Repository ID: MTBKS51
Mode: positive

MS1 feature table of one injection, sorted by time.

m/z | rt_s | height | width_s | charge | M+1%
139.989 | 636 | 4.7e1 | 15 | - | -
151.955 | 637 | 3.2e1 | 34 | - | -
354.289 | 639 | 6.9e1 | 23 | - | -
115.966 | 640 | 3.3e1 | 4 | - | -
354.293 | 642 | 5.5e1 | 2 | - | -
184.989 | 644 | 4.2e1 | 8 | - | -
115.967 | 645 | 3.0e1 | 9 | - | -
141.962 | 645 | 6.5e1 | 45 | - | -
149.959 | 650 | 4.8e1 | 4 | - | -
354.292 | 650 | 6.4e1 | 8 | - | -
186.963 | 652 | 8.5e1 | 47 | 1 | 10
186.959 | 659 | 8.7e1 | 5 | - | -
151.957 | 662 | 3.5e1 | 6 | - | -
154.990 | 665 | 5.1e1 | 11 | - | -
149.956 | 669 | 5.0e1 | 19 | - | -
151.956 | 669 | 3.1e1 | 6 | - | -
111.987 | 676 | 3.3e1 | 8 | - | -
128.954 | 676 | 5.5e1 | 62 | 1 | 12
139.991 | 676 | 5.3e1 | 37 | - | -
184.988 | 677 | 4.6e1 | 21 | - | -
143.964 | 679 | 3.3e1 | 23 | - | -
184.989 | 680 | 5.0e1 | 7 | - | -
141.963 | 681 | 6.9e1 | 16 | 1 | 11
130.009 | 682 | 5.5e1 | 3 | - | -
153.957 | 685 | 3.6e1 | 17 | - | -
115.968 | 685 | 3.2e1 | 38 | - | -
154.993 | 687 | 3.6e1 | 8 | - | -
151.955 | 689 | 3.2e1 | 14 | - | -
186.965 | 689 | 7.9e1 | 12 | - | -
101.074 | 689 | 3.4e1 | 12 | - | -
130.010 | 690 | 6.2e1 | 64 | - | -
151.951 | 691 | 3.4e1 | 8 | - | -
154.989 | 693 | 4.4e1 | 3 | - | -
101.072 | 694 | 3.3e1 | 13 | - | -
115.967 | 694 | 3.9e1 | 23 | - | -
335.283 | 695 | 3.7e1 | 13 | - | -
154.992 | 697 | 3.5e1 | 8 | - | -
182.971 | 701 | 4.6e1 | 6 | - | -
184.987 | 702 | 5.5e1 | 16 | - | -
616.475 | 702 | 3.6e1 | 4 | - | -
141.963 | 702 | 5.5e1 | 4 | - | -
366.321 | 702 | 3.4e1 | 3 | - | -
158.963 | 705 | 1.1e2 | 10 | - | -
186.959 | 705 | 5.8e1 | 4 | - | -
182.975 | 706 | 4.5e1 | 3 | - | -
143.964 | 706 | 3.4e1 | 6 | - | -
154.990 | 706 | 4.5e1 | 3 | - | -
616.469 | 708 | 4.3e1 | 5 | - | -
485.397 | 708 | 3.6e1 | 9 | - | -
186.962 | 709 | 6.5e1 | 6 | - | -
529.420 | 710 | 3.3e1 | 13 | - | -
366.324 | 710 | 5.3e1 | 6 | - | -
396.343 | 713 | 4.7e1 | 5 | - | -
182.975 | 714 | 4.2e1 | 4 | - | -
366.328 | 714 | 3.9e1 | 5 | - | -
186.965 | 715 | 6.5e1 | 5 | - | -
379.311 | 716 | 5.0e1 | 12 | - | -
441.369 | 716 | 3.3e1 | 9 | - | -
143.963 | 716 | 3.3e1 | 13 | - | -
616.462 | 716 | 3.6e1 | 6 | - | -
366.322 | 717 | 5.0e1 | 7 | - | -
498.408 | 718 | 4.9e1 | 12 | - | -
396.337 | 719 | 5.9e1 | 8 | - | -
291.253 | 719 | 3.0e1 | 3 | - | -
154.992 | 720 | 4.4e1 | 9 | - | -
485.391 | 720 | 4.1e1 | 15 | - | -
112.520 | 721 | 3.0e1 | 45 | - | -
440.364 | 721 | 1.1e2 | 17 | - | -
423.338 | 721 | 3.8e1 | 14 | - | -
140.998 | 721 | 3.1e1 | 14 | - | -
572.444 | 722 | 7.6e1 | 27 | - | -
101.072 | 722 | 3.6e1 | 21 | - | -
153.956 | 724 | 3.2e1 | 10 | - | -
151.954 | 724 | 4.0e1 | 23 | - | -
660.492 | 725 | 3.2e1 | 4 | - | -
423.333 | 725 | 3.5e1 | 7 | - | -
396.335 | 726 | 7.0e1 | 12 | 1 | 28
529.419 | 726 | 4.3e1 | 10 | - | -
184.990 | 727 | 6.3e1 | 5 | - | -
542.434 | 727 | 4.6e1 | 9 | - | -
380.330 | 727 | 4.1e1 | 4 | - | -
154.984 | 728 | 4.4e1 | 3 | - | -
441.372 | 728 | 3.5e1 | 7 | - | -
182.964 | 729 | 4.1e1 | 6 | - | -
660.503 | 729 | 3.2e1 | 17 | - | -
401.288 | 729 | 3.0e1 | 5 | - | -
143.960 | 729 | 2.9e1 | 5 | - | -
573.454 | 730 | 3.1e1 | 6 | - | -
498.402 | 731 | 6.5e1 | 3 | - | -
115.967 | 731 | 4.3e1 | 39 | - | -
149.956 | 731 | 5.9e1 | 67 | - | -
542.430 | 732 | 5.8e1 | 9 | - | -
572.445 | 733 | 8.6e1 | 16 | 1 | 32
410.353 | 733 | 7.5e1 | 29 | 1 | 27
396.340 | 733 | 7.2e1 | 17 | - | -
498.405 | 734 | 6.2e1 | 18 | - | -
423.333 | 734 | 4.8e1 | 3 | - | -
455.384 | 734 | 3.3e1 | 3 | - | -
529.424 | 735 | 4.8e1 | 11 | - | -
454.375 | 735 | 7.5e1 | 2 | - | -
